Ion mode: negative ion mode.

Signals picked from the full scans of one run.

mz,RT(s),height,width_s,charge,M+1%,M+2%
325.187,722,9.1e0,9,-,-,-
187.975,722,9.1e0,6,-,-,-
170.830,723,3.1e1,12,-,-,-
172.827,723,1.5e1,4,-,-,-
405.267,723,3.0e1,11,-,-,-
141.870,724,1.1e1,8,-,-,-
143.982,724,9.1e0,3,-,-,-
201.845,724,6.1e0,4,-,-,-
189.857,724,4.3e0,4,-,-,-
206.967,724,1.0e1,7,-,-,-
311.172,725,2.0e1,10,-,-,-
135.892,725,8.1e0,4,-,-,-
168.838,725,2.4e1,8,-,-,-
145.928,726,7.1e0,4,-,-,-
405.260,726,2.2e1,4,-,-,-
118.992,727,1.1e1,4,-,-,-
144.921,727,8.9e0,5,-,-,-
164.842,728,8.9e0,9,-,-,-
205.848,728,6.1e0,5,-,-,-
160.842,728,3.1e1,14,-,-,-
172.829,728,2.7e1,5,-,-,-
125.925,729,1.4e1,4,-,-,-
353.203,729,7.7e0,4,-,-,-
173.868,729,5.1e0,4,-,-,-
197.859,729,8.0e0,4,-,-,-
188.847,729,4.1e0,4,-,-,-
141.866,730,1.3e1,8,-,-,-
112.984,730,1.5e1,4,-,-,-
178.976,730,1.0e1,5,-,-,-
176.828,730,1.0e1,3,-,-,-
135.897,730,7.2e0,11,-,-,-
195.811,732,2.6e1,9,-,-,-
160.844,732,2.4e1,8,-,-,-
146.939,732,1.2e1,4,-,-,-
199.851,732,1.4e1,3,-,-,-
102.946,733,2.0e1,8,-,-,-
127.868,733,1.8e1,16,-,-,-
136.895,733,2.1e1,5,-,-,-
173.873,733,9.1e0,3,-,-,-
120.907,733,6.1e0,3,-,-,-
128.925,733,3.6e0,3,-,-,-
165.842,733,3.0e0,4,-,-,-
100.931,734,2.9e1,8,-,-,-
311.166,734,2.3e1,4,-,-,-
125.925,734,1.6e1,6,-,-,-
216.853,734,8.3e0,6,-,-,-
118.929,736,1.0e1,5,-,-,-
183.015,736,1.1e1,8,-,-,-
381.233,736,9.1e0,4,-,-,-
486.281,736,8.1e0,5,-,-,-
206.977,737,1.0e1,6,-,-,-
134.889,737,2.7e1,3,-,-,-
143.863,737,5.4e0,6,-,-,-
117.927,738,3.0e1,22,-,-,-
102.953,738,1.5e1,9,-,-,-
178.982,738,7.8e0,8,-,-,-
102.946,738,1.3e1,6,-,-,-
114.931,738,1.1e1,7,-,-,-
134.987,738,9.1e0,7,-,-,-
205.831,738,7.1e0,6,-,-,-
127.874,739,1.5e1,7,-,-,-
101.929,739,8.9e0,8,-,-,-
162.986,739,8.6e0,5,-,-,-
157.865,739,7.1e0,3,-,-,-
137.006,740,2.9e1,22,-,-,-
153.869,740,1.5e1,16,-,-,-
143.987,740,5.1e0,8,-,-,-
125.872,740,2.6e1,14,-,-,-
134.893,740,2.4e1,9,-,-,-
164.838,741,1.0e1,4,-,-,-
174.828,741,2.0e1,8,-,-,-
136.888,741,1.4e1,6,-,-,-
159.870,741,1.4e1,6,-,-,-
146.935,741,6.1e0,3,-,-,-
195.804,742,3.0e1,5,-,-,-
178.976,742,1.4e1,8,-,-,-
141.867,742,9.0e0,9,-,-,-
145.932,742,6.6e0,9,-,-,-
311.168,742,4.1e1,7,1,27,-
136.896,743,1.2e1,6,-,-,-
197.865,743,5.1e0,4,-,-,-
406.262,743,1.0e1,5,-,-,-
117.923,744,2.3e1,4,-,-,-
339.201,744,9.1e0,3,-,-,-
113.931,744,5.1e0,3,-,-,-
170.837,745,3.7e1,3,-,-,-
137.006,745,2.9e1,22,-,-,-
199.807,745,2.1e1,4,-,-,-
161.860,745,1.4e1,4,-,-,-
216.853,745,6.1e0,4,-,-,-
309.168,745,5.1e0,5,-,-,-
311.164,746,4.8e1,5,-,-,-
184.857,746,3.0e0,3,-,-,-
162.981,747,1.2e1,4,-,-,-
405.257,747,3.0e1,4,-,-,-
195.814,748,3.4e1,7,-,-,-
113.925,748,8.2e0,3,-,-,-
206.963,748,1.2e1,4,-,-,-
381.243,748,6.1e0,4,-,-,-
178.977,749,9.1e0,4,-,-,-
190.830,749,5.1e0,6,-,-,-
201.800,749,4.1e0,5,-,-,-
195.810,749,3.0e1,9,-,-,-
279.158,749,6.1e0,6,-,-,-
120.901,749,5.1e0,5,-,-,-
143.990,749,4.1e0,5,-,-,-
172.829,750,3.0e1,10,-,-,-
405.263,750,2.8e1,10,-,-,-
136.890,750,1.5e1,5,-,-,-
174.830,750,1.6e1,17,-,-,-
714.188,750,4.3e0,3,-,-,-
162.838,751,2.9e1,18,-,-,-
112.986,751,1.2e1,4,-,-,-
128.931,751,7.1e0,4,-,-,-
243.794,751,5.1e0,4,-,-,-
118.933,752,1.0e1,3,-,-,-
141.867,752,1.3e1,5,-,-,-
162.986,752,8.6e0,3,-,-,-
137.008,753,2.9e1,10,-,-,-
168.833,753,2.7e1,12,-,-,-
197.806,753,3.8e1,7,-,-,-
127.872,753,1.8e1,17,-,-,-
164.838,753,1.1e1,3,-,-,-
159.870,753,1.0e1,3,-,-,-
155.874,753,5.1e0,4,-,-,-
134.987,754,9.1e0,5,-,-,-
279.166,754,7.1e0,7,-,-,-
250.141,754,1.4e1,7,-,-,-
168.838,755,2.4e1,4,-,-,-
118.989,755,7.1e0,3,-,-,-
208.825,755,6.1e0,9,-,-,-
199.803,755,1.7e1,9,-,-,-
206.969,756,1.3e1,8,-,-,-
112.983,756,9.1e0,5,-,-,-
151.876,756,6.1e0,4,-,-,-
205.838,756,6.1e0,6,-,-,-
325.179,757,1.1e1,2,-,-,-
279.156,757,7.1e0,9,-,-,-
123.901,758,8.1e0,6,-,-,-
445.234,758,1.3e1,4,-,-,-
197.809,759,3.5e1,8,-,-,-
208.816,759,6.4e0,4,-,-,-
114.936,759,1.9e1,4,-,-,-
102.947,759,1.7e1,9,-,-,-
134.986,759,1.2e1,3,-,-,-
158.936,759,5.1e0,5,-,-,-
312.174,760,1.4e1,5,-,-,-
162.985,760,8.1e0,3,-,-,-
113.922,760,7.1e0,3,-,-,-
103.916,760,5.1e0,4,-,-,-
429.791,760,4.1e0,3,-,-,-
160.841,760,3.0e1,35,-,-,-
117.928,760,2.9e1,20,-,-,-
353.212,760,9.0e0,5,-,-,-
195.805,761,2.4e1,4,-,-,-
118.928,761,1.4e1,9,-,-,-
118.989,761,6.9e0,9,-,-,-
134.867,761,7.7e0,4,-,-,-
316.725,761,4.1e0,4,-,-,-
178.827,762,3.0e0,4,-,-,-
272.795,762,6.1e0,2,-,-,-
195.810,763,2.4e1,13,-,-,-
125.872,763,1.8e1,8,-,-,-
210.820,763,3.0e0,5,-,-,-
172.832,763,4.2e1,4,-,-,-
134.891,763,2.8e1,5,-,-,-
161.863,763,1.2e1,2,-,-,-
197.857,763,6.1e0,6,-,-,-
197.805,764,3.4e1,7,-,-,-
103.921,764,7.1e0,4,-,-,-
170.833,764,4.6e1,31,-,-,-
199.850,764,1.7e1,3,-,-,-
153.871,764,7.1e0,5,-,-,-
178.971,765,9.8e0,5,-,-,-
318.738,765,5.1e0,4,-,-,-
184.880,765,4.1e0,4,-,-,-
100.934,765,2.9e1,4,-,-,-
163.853,765,1.0e1,6,-,-,-
168.832,766,2.7e1,5,-,-,-
134.983,766,9.1e0,7,-,-,-
101.922,766,5.6e0,6,-,-,-
162.839,766,2.4e1,7,-,-,-
683.460,766,1.1e1,3,-,-,-
265.142,766,1.0e1,5,-,-,-
101.937,766,9.3e0,5,-,-,-
118.895,766,8.1e0,4,-,-,-
293.177,766,7.1e0,4,-,-,-
141.867,767,7.1e0,8,-,-,-
174.827,769,1.9e1,8,-,-,-
325.182,769,1.3e1,6,-,-,-
134.990,769,8.1e0,4,-,-,-
293.184,769,6.1e0,4,-,-,-
155.859,769,3.0e0,3,-,-,-
486.276,770,2.3e1,4,-,-,-
713.168,771,6.1e0,4,-,-,-
311.168,771,4.9e1,2,-,-,-
171.833,771,5.1e0,5,-,-,-
188.838,771,4.1e0,4,-,-,-
197.809,772,2.8e1,6,-,-,-
208.822,772,1.0e1,6,-,-,-
